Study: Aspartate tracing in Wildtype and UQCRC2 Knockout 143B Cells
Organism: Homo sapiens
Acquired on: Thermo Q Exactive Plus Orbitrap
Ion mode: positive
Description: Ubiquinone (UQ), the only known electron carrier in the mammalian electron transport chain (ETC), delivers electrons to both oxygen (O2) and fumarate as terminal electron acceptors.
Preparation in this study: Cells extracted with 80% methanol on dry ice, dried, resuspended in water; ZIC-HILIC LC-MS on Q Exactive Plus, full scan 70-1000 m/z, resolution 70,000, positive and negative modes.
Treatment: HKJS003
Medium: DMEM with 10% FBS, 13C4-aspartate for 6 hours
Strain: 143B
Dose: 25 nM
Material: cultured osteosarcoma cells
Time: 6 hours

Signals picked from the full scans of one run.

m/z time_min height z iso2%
300.217 15.41 3.1e4 - -
201.123 15.43 4.3e4 - -
90.080 15.43 3.6e4 - -
175.111 15.43 3.1e4 - -
197.153 15.43 3.0e4 - -
243.185 15.46 6.2e4 - -
280.096 15.46 3.8e4 - -
237.184 15.46 3.8e4 - -
309.094 15.46 3.4e4 - -
225.185 15.46 3.3e4 - -
185.111 15.48 1.5e5 - -
74.100 15.50 6.6e4 - -
197.017 15.50 4.4e4 - -
342.300 15.50 3.6e4 - -
110.097 15.50 3.6e4 - -
264.195 15.50 3.4e4 - -
352.305 15.50 3.2e4 - -
198.112 15.50 3.2e4 - -
174.149 15.53 4.2e4 - -
179.106 15.53 3.2e4 - -
335.278 15.53 2.9e4 - -
171.101 15.55 4.6e4 - -
99.056 15.55 3.4e4 - -
126.128 15.55 3.4e4 - -
206.190 15.55 2.9e4 - -
145.097 15.58 3.5e4 - -
115.075 15.58 3.1e4 - -
137.025 15.58 2.7e4 - -
82.066 15.58 2.7e4 - -
90.055 15.60 3.3e4 - -
171.100 15.63 4.4e4 - -
283.190 15.63 3.4e4 - -
102.055 15.63 3.3e4 - -
211.096 15.63 2.6e4 - -
206.117 15.65 3.5e4 - -
166.107 15.65 3.3e4 - -
90.080 15.65 3.3e4 - -
202.122 15.65 3.1e4 - -
159.065 15.65 3.1e4 - -
101.071 15.65 2.7e4 - -
108.045 15.65 2.6e4 - -
213.148 15.70 3.1e4 - -
99.044 15.70 2.3e4 - -
153.102 15.72 4.2e4 - -
181.059 15.72 3.4e4 - -
233.190 15.72 2.7e4 - -
358.233 15.75 3.4e4 - -
212.108 15.77 4.0e4 - -
143.118 15.77 3.3e4 - -
220.925 15.77 3.0e4 - -
420.331 15.77 2.9e4 - -
214.143 15.80 3.4e4 - -
196.118 15.82 4.0e4 - -
173.165 15.82 3.7e4 - -
123.060 15.85 3.1e4 - -
210.149 15.87 3.1e4 - -
280.263 15.87 2.9e4 - -
230.175 15.87 2.5e4 - -
99.056 15.89 3.7e4 - -
187.107 15.89 3.1e4 - -
299.257 15.89 3.1e4 - -
103.087 15.89 3.1e4 - -
251.185 15.89 2.6e4 - -
146.154 15.89 2.5e4 - -
221.931 15.92 3.2e4 - -
210.112 15.92 3.2e4 - -
211.096 15.92 3.1e4 - -
325.220 15.92 2.3e4 - -
221.117 15.94 3.4e4 - -
195.101 15.94 2.7e4 - -
134.117 15.97 3.3e4 - -
220.169 15.97 2.6e4 - -
237.184 15.99 3.4e4 - -
236.957 15.99 3.3e4 - -
211.133 15.99 3.2e4 - -
237.221 15.99 3.2e4 - -
159.065 15.99 3.0e4 - -
227.164 15.99 3.0e4 - -
138.102 16.02 3.2e4 - -
88.073 16.04 8.3e4 - -
198.128 16.04 3.4e4 - -
342.300 16.04 3.4e4 - -
282.154 16.04 3.0e4 - -
287.241 16.06 2.7e4 - -
101.071 16.09 3.1e4 - -
205.143 16.09 2.9e4 - -
137.025 16.11 3.1e4 - -
214.253 16.11 2.8e4 - -
143.081 16.11 2.7e4 - -
155.118 16.11 2.5e4 - -
173.074 16.14 3.2e4 - -
251.185 16.14 2.7e4 - -
221.153 16.14 2.6e4 - -
171.156 16.16 5.3e4 - -
255.195 16.16 3.6e4 - -
173.165 16.19 3.7e4 - -
197.153 16.21 2.9e4 - -
371.339 16.23 2.6e4 - -
102.055 16.26 4.0e4 - -
136.087 16.28 3.7e4 - -
758.220 16.28 3.1e4 - -
153.102 16.28 2.8e4 - -
124.041 16.31 1.2e5 - -
206.117 16.31 3.2e4 - -
166.107 16.36 2.9e4 - -
131.064 16.36 2.6e4 - -
185.154 16.36 2.6e4 - -
215.153 16.38 2.4e5 - -
185.111 16.40 1.7e5 - -
127.123 16.40 3.0e4 - -
